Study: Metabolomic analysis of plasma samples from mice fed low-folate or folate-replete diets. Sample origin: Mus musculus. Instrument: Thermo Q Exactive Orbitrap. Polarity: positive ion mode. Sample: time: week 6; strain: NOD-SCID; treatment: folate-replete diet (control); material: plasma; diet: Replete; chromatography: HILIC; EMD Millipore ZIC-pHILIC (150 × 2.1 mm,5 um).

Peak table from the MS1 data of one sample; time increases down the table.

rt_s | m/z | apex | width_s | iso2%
169 | 223.033 | 2.5e5 | 21 | -
169 | 131.070 | 2.2e5 | 19 | -
169 | 123.117 | 1.8e5 | 26 | -
169 | 89.618 | 1.6e5 | 21 | -
169 | 774.596 | 1.3e5 | 40 | -
170 | 226.069 | 8.4e5 | 26 | -
170 | 116.071 | 5.4e5 | 37 | -
170 | 207.124 | 3.8e5 | 195 | -
170 | 246.187 | 2.1e5 | 19 | -
170 | 195.039 | 2.0e5 | 30 | -
170 | 139.087 | 1.6e5 | 23 | -
170 | 714.617 | 1.0e5 | 19 | -
171 | 203.178 | 4.5e5 | 18 | -
171 | 85.065 | 4.2e5 | 8 | -
171 | 181.097 | 3.8e5 | 26 | -
171 | 136.100 | 1.3e5 | 20 | -
171 | 259.074 | 1.3e5 | 13 | -
171 | 619.163 | 1.1e5 | 23 | -
171 | 159.048 | 1.1e5 | 14 | -
172 | 127.012 | 4.3e5 | 13 | -
172 | 203.177 | 2.4e5 | 24 | -
172 | 202.165 | 2.2e5 | 13 | -
172 | 166.123 | 9.9e4 | 11 | -
174 | 202.172 | 9.6e5 | 18 | -
174 | 102.091 | 8.6e5 | 20 | -
174 | 160.097 | 6.3e5 | 30 | -
174 | 245.095 | 6.0e5 | 19 | -
174 | 217.107 | 5.1e5 | 40 | -
174 | 83.049 | 1.6e5 | 21 | -
174 | 244.227 | 1.4e5 | 17 | -
174 | 178.107 | 1.3e5 | 8 | -
174 | 167.101 | 1.2e5 | 7 | -
174 | 136.076 | 1.2e5 | 6 | -
174 | 214.107 | 9.0e4 | 8 | -
175 | 162.076 | 1.0e6 | 33 | -
175 | 175.087 | 9.2e5 | 32 | -
175 | 202.255 | 4.2e5 | 17 | -
175 | 452.108 | 2.0e5 | 32 | -
175 | 73.076 | 1.6e5 | 62 | -
175 | 199.169 | 1.4e5 | 163 | -
175 | 155.082 | 1.3e5 | 26 | -
175 | 225.069 | 1.2e5 | 25 | -
175 | 226.107 | 1.0e5 | 7 | -
175 | 366.210 | 1.0e5 | 5 | -
175 | 877.800 | 9.2e4 | 11 | -
176 | 251.103 | 1.1e6 | 23 | -
176 | 158.154 | 3.3e5 | 172 | -
176 | 202.108 | 3.0e5 | 6 | -
176 | 208.155 | 2.8e5 | 28 | -
176 | 212.176 | 1.5e5 | 60 | -
176 | 336.193 | 1.1e5 | 11 | -
176 | 873.772 | 1.0e5 | 13 | -
176 | 184.097 | 9.2e4 | 18 | -
177 | 124.052 | 6.1e5 | 5 | -
177 | 198.113 | 1.5e5 | 52 | -
177 | 744.553 | 1.3e5 | 18 | -
177 | 105.033 | 1.3e5 | 17 | -
177 | 691.620 | 1.3e5 | 14 | -
177 | 189.149 | 1.2e5 | 34 | -
177 | 401.248 | 8.5e4 | 15 | -
178 | 118.086 | 1.1e6 | 15 | -
178 | 402.212 | 5.2e5 | 15 | -
178 | 123.050 | 4.8e5 | 5 | -
178 | 206.175 | 3.5e5 | 17 | -
178 | 173.081 | 2.1e5 | 45 | -
179 | 127.050 | 6.9e5 | 15 | -
179 | 157.170 | 3.4e5 | 38 | -
179 | 80.049 | 3.1e5 | 12 | -
179 | 123.041 | 1.5e5 | 20 | -
179 | 233.092 | 1.4e5 | 15 | -
179 | 353.207 | 1.3e5 | 30 | -
179 | 273.085 | 1.1e5 | 18 | -
179 | 702.561 | 9.9e4 | 9 | -
179 | 240.106 | 8.4e4 | 6 | -
181 | 144.066 | 4.8e5 | 25 | -
181 | 192.069 | 3.5e5 | 21 | -
181 | 237.123 | 1.4e5 | 7 | -
181 | 805.554 | 1.3e5 | 19 | -
181 | 249.185 | 1.1e5 | 124 | -
181 | 79.021 | 1.0e5 | 7 | -
181 | 96.044 | 9.2e4 | 14 | -
181 | 92.008 | 8.7e4 | 18 | -
182 | 124.052 | 9.3e5 | 7 | -
182 | 235.119 | 8.6e5 | 15 | -
182 | 835.744 | 2.6e5 | 39 | -
182 | 79.041 | 2.4e5 | 7 | -
182 | 200.084 | 2.1e5 | 13 | -
182 | 164.082 | 1.7e5 | 12 | -
182 | 74.096 | 1.6e5 | 74 | -
182 | 119.060 | 1.4e5 | 8 | -
182 | 170.081 | 1.2e5 | 12 | -
182 | 261.121 | 1.2e5 | 63 | -
182 | 836.410 | 1.0e5 | 7 | -
182 | 147.984 | 9.1e4 | 5 | -
182 | 209.092 | 8.4e4 | 11 | -
182 | 168.066 | 8.4e4 | 12 | -
183 | 422.097 | 7.8e5 | 24 | 32
183 | 85.076 | 5.7e5 | 5 | -
183 | 314.180 | 2.6e5 | 12 | -
183 | 216.123 | 1.9e5 | 46 | -
183 | 252.106 | 1.6e5 | 24 | -
183 | 297.154 | 1.5e5 | 14 | -
183 | 174.058 | 1.1e5 | 11 | -
183 | 167.093 | 1.0e5 | 6 | -
183 | 243.149 | 9.5e4 | 11 | -
183 | 287.269 | 9.4e4 | 21 | -
184 | 177.066 | 4.3e5 | 12 | -
184 | 434.129 | 3.5e5 | 26 | -
184 | 175.048 | 2.2e5 | 8 | -
184 | 229.119 | 1.7e5 | 24 | -
184 | 391.157 | 1.3e5 | 37 | -
184 | 775.391 | 7.2e4 | 10 | -
185 | 86.060 | 6.5e5 | 15 | -
185 | 233.113 | 2.1e5 | 55 | -
185 | 138.055 | 1.7e5 | 37 | -
185 | 186.113 | 1.1e5 | 56 | -
185 | 179.104 | 9.8e4 | 11 | -
187 | 150.058 | 5.2e5 | 14 | -
187 | 247.173 | 3.2e5 | 25 | -
187 | 264.123 | 2.7e5 | 25 | -
187 | 125.096 | 2.4e5 | 27 | -
187 | 277.118 | 2.0e5 | 18 | -
187 | 220.108 | 2.0e5 | 19 | -
187 | 220.137 | 1.8e5 | 20 | -
187 | 240.179 | 1.4e5 | 20 | -
188 | 212.085 | 3.9e5 | 34 | -
188 | 159.092 | 3.6e5 | 18 | -
188 | 167.107 | 2.2e5 | 33 | -
188 | 269.089 | 1.8e5 | 13 | -
188 | 211.169 | 9.8e4 | 48 | -
188 | 107.070 | 9.8e4 | 7 | -
189 | 141.010 | 9.7e5 | 32 | -
189 | 280.154 | 7.5e5 | 23 | -
189 | 201.102 | 6.8e5 | 19 | -
189 | 85.076 | 5.5e5 | 12 | -
189 | 229.097 | 4.1e5 | 18 | -
189 | 140.034 | 2.5e5 | 17 | -
189 | 225.110 | 1.5e5 | 25 | -
189 | 87.511 | 1.4e5 | 5 | -
189 | 90.066 | 1.2e5 | 30 | -
189 | 135.055 | 1.2e5 | 11 | -
189 | 162.055 | 1.1e5 | 8 | -
189 | 184.097 | 1.0e5 | 10 | -
189 | 905.593 | 9.0e4 | 14 | -
189 | 244.227 | 8.0e4 | 7 | -
190 | 188.071 | 7.0e5 | 18 | -
190 | 192.087 | 4.7e5 | 13 | -
190 | 98.071 | 3.6e5 | 6 | -
190 | 202.050 | 3.6e5 | 13 | -
190 | 205.097 | 2.8e5 | 15 | -
190 | 212.177 | 1.6e5 | 27 | -
190 | 176.118 | 1.6e5 | 18 | -
190 | 203.110 | 1.5e5 | 23 | -
190 | 126.055 | 1.2e5 | 66 | -
190 | 219.123 | 1.1e5 | 27 | -
190 | 226.107 | 9.7e4 | 93 | -
190 | 248.222 | 8.9e4 | 5 | -
190 | 420.332 | 8.5e4 | 7 | -
191 | 152.107 | 1.6e5 | 30 | -
191 | 158.060 | 1.4e5 | 50 | -
191 | 212.081 | 1.4e5 | 21 | -
191 | 122.060 | 8.0e4 | 10 | -
191 | 176.092 | 7.8e4 | 12 | -
191 | 310.310 | 7.2e4 | 16 | -
193 | 239.175 | 1.0e6 | 24 | -
193 | 157.052 | 1.8e5 | 16 | -
193 | 430.102 | 1.7e5 | 20 | -
193 | 174.055 | 1.6e5 | 23 | -
193 | 141.066 | 1.2e5 | 17 | -
193 | 815.632 | 9.6e4 | 18 | -
193 | 161.096 | 7.8e4 | 7 | -
194 | 104.071 | 6.9e5 | 125 | -
194 | 143.007 | 3.1e5 | 30 | -
194 | 203.058 | 1.8e5 | 14 | -
194 | 128.107 | 1.5e5 | 23 | -
194 | 250.094 | 1.4e5 | 13 | -
194 | 87.510 | 1.4e5 | 6 | -
194 | 271.591 | 9.9e4 | 20 | -
194 | 256.263 | 9.3e4 | 70 | -
195 | 270.315 | 6.2e5 | 68 | -
195 | 835.074 | 3.0e5 | 39 | -
195 | 135.081 | 1.7e5 | 24 | -
195 | 212.013 | 1.6e5 | 70 | -
195 | 112.076 | 1.2e5 | 23 | -
195 | 157.097 | 1.1e5 | 59 | -
195 | 324.846 | 9.0e4 | 14 | -
195 | 251.000 | 8.9e4 | 12 | -
195 | 272.087 | 8.2e4 | 8 | -
195 | 815.695 | 8.1e4 | 94 | -
196 | 128.071 | 9.5e5 | 12 | -
196 | 142.123 | 6.3e5 | 31 | -
196 | 188.128 | 4.6e5 | 27 | -
196 | 188.092 | 1.6e5 | 41 | -
196 | 86.951 | 1.3e5 | 25 | -
196 | 84.508 | 1.2e5 | 23 | -
197 | 250.051 | 5.8e5 | 78 | -
197 | 124.112 | 4.2e5 | 25 | -
197 | 273.092 | 1.6e5 | 36 | -
197 | 270.155 | 1.3e5 | 30 | -
197 | 190.086 | 1.2e5 | 14 | -
197 | 153.055 | 9.1e4 | 19 | -
197 | 369.175 | 8.2e4 | 22 | -
199 | 228.232 | 2.9e5 | 41 | -
199 | 235.081 | 2.2e5 | 63 | -
199 | 271.319 | 1.7e5 | 56 | -
199 | 210.110 | 1.6e5 | 23 | -
199 | 272.186 | 1.6e5 | 35 | -
199 | 232.118 | 8.8e4 | 25 | -
199 | 89.618 | 8.6e4 | 8 | -
199 | 272.068 | 7.9e4 | 8 | -
199 | 100.112 | 7.7e4 | 13 | -
199 | 828.550 | 7.4e4 | 14 | -
199 | 120.066 | 7.2e4 | 10 | -
199 | 225.123 | 6.9e4 | 20 | -
200 | 140.082 | 3.0e5 | 16 | -
200 | 143.082 | 1.4e5 | 56 | -
200 | 87.511 | 1.3e5 | 10 | -
200 | 206.140 | 1.1e5 | 32 | -
200 | 434.038 | 8.1e4 | 14 | -
201 | 253.128 | 3.2e5 | 33 | -
201 | 836.077 | 1.4e5 | 29 | -
202 | 149.071 | 1.7e5 | 18 | -
202 | 270.053 | 1.1e5 | 18 | -
203 | 146.081 | 4.7e5 | 23 | -
203 | 212.109 | 1.4e5 | 116 | -
203 | 244.154 | 1.2e5 | 26 | -
203 | 911.978 | 9.5e4 | 8 | -
203 | 161.096 | 9.3e4 | 74 | -
203 | 175.148 | 7.7e4 | 5 | -
205 | 167.082 | 3.6e5 | 17 | -
205 | 621.314 | 1.4e5 | 29 | -
205 | 172.153 | 1.3e5 | 179 | -
205 | 289.248 | 9.1e4 | 17 | -
205 | 269.150 | 7.4e4 | 31 | -
206 | 242.284 | 2.0e5 | 37 | -
206 | 242.223 | 1.5e5 | 49 | -
206 | 282.191 | 1.2e5 | 22 | -
206 | 163.098 | 1.1e5 | 40 | -
206 | 199.108 | 1.1e5 | 32 | -
206 | 215.103 | 8.6e4 | 25 | -
206 | 666.618 | 7.9e4 | 6 | -
206 | 208.191 | 7.2e4 | 11 | -
207 | 85.076 | 5.2e5 | 7 | -
207 | 269.095 | 4.2e5 | 22 | -
207 | 452.737 | 2.0e5 | 65 | -
207 | 204.066 | 1.5e5 | 12 | -
207 | 248.029 | 1.3e5 | 12 | -
207 | 138.066 | 1.2e5 | 55 | -
207 | 443.148 | 8.8e4 | 35 | -
207 | 178.053 | 7.4e4 | 11 | -
207 | 414.095 | 7.1e4 | 17 | -
208 | 212.081 | 1.4e5 | 16 | -
208 | 212.016 | 1.3e5 | 11 | -
208 | 190.071 | 1.3e5 | 23 | -
208 | 184.170 | 1.3e5 | 36 | -
208 | 183.102 | 9.4e4 | 87 | -
209 | 160.133 | 6.6e5 | 22 | -
209 | 195.077 | 3.8e5 | 20 | -
209 | 209.129 | 1.1e5 | 41 | -
211 | 185.092 | 9.0e5 | 22 | -
211 | 287.160 | 1.0e5 | 40 | -
211 | 210.113 | 7.1e4 | 68 | -
212 | 126.103 | 7.7e5 | 30 | -
212 | 233.092 | 7.3e5 | 18 | -
212 | 103.087 | 4.8e5 | 6 | -
212 | 128.082 | 2.4e5 | 14 | -
212 | 137.082 | 2.0e5 | 60 | -
212 | 205.108 | 1.1e5 | 34 | -
212 | 287.107 | 9.4e4 | 14 | -
212 | 285.084 | 9.3e4 | 23 | -
212 | 115.087 | 8.4e4 | 11 | -
213 | 112.051 | 5.0e5 | 19 | -
213 | 127.039 | 3.7e5 | 17 | -
213 | 114.128 | 2.9e5 | 22 | -
213 | 263.103 | 2.7e5 | 25 | -
213 | 475.138 | 1.3e5 | 36 | -
213 | 331.002 | 1.2e5 | 73 | -
213 | 279.134 | 1.0e5 | 52 | -
214 | 142.086 | 3.3e5 | 47 | -
214 | 211.144 | 3.0e5 | 25 | -
214 | 308.085 | 1.3e5 | 17 | -
214 | 181.134 | 1.2e5 | 29 | -
214 | 200.165 | 8.1e4 | 26 | -
214 | 100.112 | 7.8e4 | 22 | -
214 | 187.108 | 6.8e4 | 52 | -
215 | 286.103 | 6.8e5 | 17 | -
215 | 415.132 | 2.8e5 | 45 | -
215 | 113.035 | 1.4e5 | 16 | -
215 | 453.239 | 1.3e5 | 68 | -
215 | 87.511 | 1.2e5 | 49 | -
215 | 86.951 | 1.1e5 | 48 | -
215 | 186.096 | 1.0e5 | 18 | -
215 | 253.118 | 9.4e4 | 46 | -
215 | 367.159 | 9.1e4 | 20 | -
215 | 243.207 | 8.5e4 | 20 | -
215 | 169.134 | 7.7e4 | 14 | -
217 | 377.145 | 2.9e5 | 25 | -
217 | 109.032 | 1.8e5 | 13 | -
217 | 417.114 | 1.7e5 | 39 | -
217 | 211.108 | 8.5e4 | 28 | -
218 | 240.102 | 1.3e5 | 14 | -
218 | 429.112 | 1.0e5 | 24 | -
218 | 319.166 | 8.7e4 | 35 | -
219 | 113.071 | 2.4e5 | 28 | -
219 | 120.044 | 1.4e5 | 16 | -
219 | 141.066 | 9.9e4 | 73 | -
219 | 85.028 | 7.8e4 | 14 | -
220 | 121.040 | 6.7e5 | 16 | -
220 | 151.061 | 3.8e5 | 11 | -
220 | 205.118 | 2.2e5 | 19 | -
220 | 128.954 | 1.6e5 | 71 | -
221 | 902.814 | 1.1e5 | 111 | -
223 | 428.120 | 4.3e5 | 32 | -
223 | 84.508 | 1.1e5 | 40 | -
223 | 90.066 | 9.5e4 | 11 | -
223 | 828.550 | 8.0e4 | 13 | -
223 | 933.458 | 7.1e4 | 11 | -
224 | 204.123 | 6.2e5 | 30 | -
224 | 139.050 | 5.3e5 | 20 | -
224 | 229.155 | 3.0e5 | 45 | -
224 | 212.174 | 1.2e5 | 14 | -
224 | 283.104 | 1.0e5 | 19 | -
224 | 638.204 | 9.0e4 | 22 | -
224 | 744.553 | 7.2e4 | 29 | -
225 | 118.123 | 5.3e5 | 17 | -
225 | 405.199 | 1.7e5 | 54 | -
225 | 137.096 | 8.7e4 | 101 | -
225 | 419.111 | 8.4e4 | 7 | -
225 | 143.154 | 8.2e4 | 38 | -
226 | 272.078 | 2.0e5 | 22 | -
226 | 205.086 | 1.6e5 | 113 | -
226 | 232.118 | 6.9e4 | 30 | -
227 | 438.092 | 9.0e4 | 20 | -
227 | 86.096 | 8.8e4 | 23 | -
229 | 150.113 | 7.6e5 | 23 | -
229 | 151.061 | 5.1e5 | 16 | -
229 | 312.130 | 1.3e5 | 22 | -
229 | 180.088 | 9.8e4 | 24 | -
230 | 418.107 | 2.6e5 | 32 | -
230 | 209.102 | 2.3e5 | 30 | -
231 | 416.110 | 7.7e5 | 36 | -
231 | 273.070 | 7.5e4 | 20 | -
232 | 124.039 | 2.7e5 | 19 | -
232 | 396.916 | 1.2e5 | 109 | -
232 | 241.093 | 9.8e4 | 16 | -
232 | 132.102 | 8.4e4 | 28 | -
232 | 434.038 | 7.2e4 | 17 | -
233 | 107.070 | 6.9e4 | 20 | -
235 | 126.091 | 9.2e4 | 89 | -
235 | 90.066 | 8.9e4 | 19 | -
235 | 229.199 | 8.3e4 | 78 | -
236 | 225.123 | 8.0e4 | 52 | -
237 | 195.069 | 1.1e5 | 14 | -
237 | 380.173 | 7.1e4 | 32 | -
238 | 877.802 | 1.1e5 | 104 | -
238 | 186.076 | 7.0e4 | 17 | -
239 | 400.244 | 3.6e5 | 188 | -
239 | 151.098 | 3.6e5 | 8 | -
239 | 231.134 | 3.4e5 | 35 | -
239 | 111.092 | 3.1e5 | 15 | -
239 | 125.082 | 2.3e5 | 13 | -
239 | 101.071 | 2.1e5 | 53 | -
239 | 172.072 | 1.4e5 | 19 | -
239 | 873.771 | 1.0e5 | 87 | -
239 | 206.140 | 8.9e4 | 38 | -
239 | 228.123 | 8.9e4 | 84 | -
239 | 152.082 | 7.5e4 | 54 | -
239 | 153.058 | 7.3e4 | 14 | -
239 | 168.113 | 7.2e4 | 30 | -
241 | 137.046 | 8.0e5 | 19 | -
241 | 169.061 | 7.8e5 | 25 | -
241 | 207.084 | 1.5e5 | 13 | -
241 | 182.085 | 1.1e5 | 41 | -
241 | 735.513 | 1.1e5 | 13 | -
241 | 366.210 | 1.0e5 | 115 | -
241 | 901.803 | 9.3e4 | 82 | -
241 | 276.180 | 8.4e4 | 28 | -
241 | 836.544 | 8.2e4 | 48 | -
242 | 369.351 | 7.7e5 | 140 | -
242 | 153.114 | 2.6e5 | 12 | -
242 | 253.093 | 2.5e5 | 15 | -
242 | 384.221 | 2.1e5 | 138 | -
242 | 160.076 | 1.8e5 | 14 | -
242 | 175.087 | 1.7e5 | 12 | -
242 | 97.076 | 1.7e5 | 22 | -
242 | 84.056 | 1.5e5 | 16 | -
242 | 120.066 | 1.4e5 | 20 | -
242 | 250.988 | 1.2e5 | 94 | -
242 | 188.165 | 1.2e5 | 28 | -
242 | 313.983 | 9.9e4 | 19 | -
242 | 99.092 | 9.9e4 | 8 | -
242 | 142.098 | 9.6e4 | 27 | -
242 | 899.788 | 8.9e4 | 45 | -
242 | 903.818 | 8.7e4 | 58 | -
242 | 922.784 | 8.3e4 | 39 | -
242 | 175.148 | 7.8e4 | 42 | -
242 | 244.119 | 6.8e4 | 74 | -
242 | 197.092 | 6.7e4 | 19 | -
243 | 254.102 | 2.3e5 | 15 | -
243 | 156.102 | 2.1e5 | 30 | -
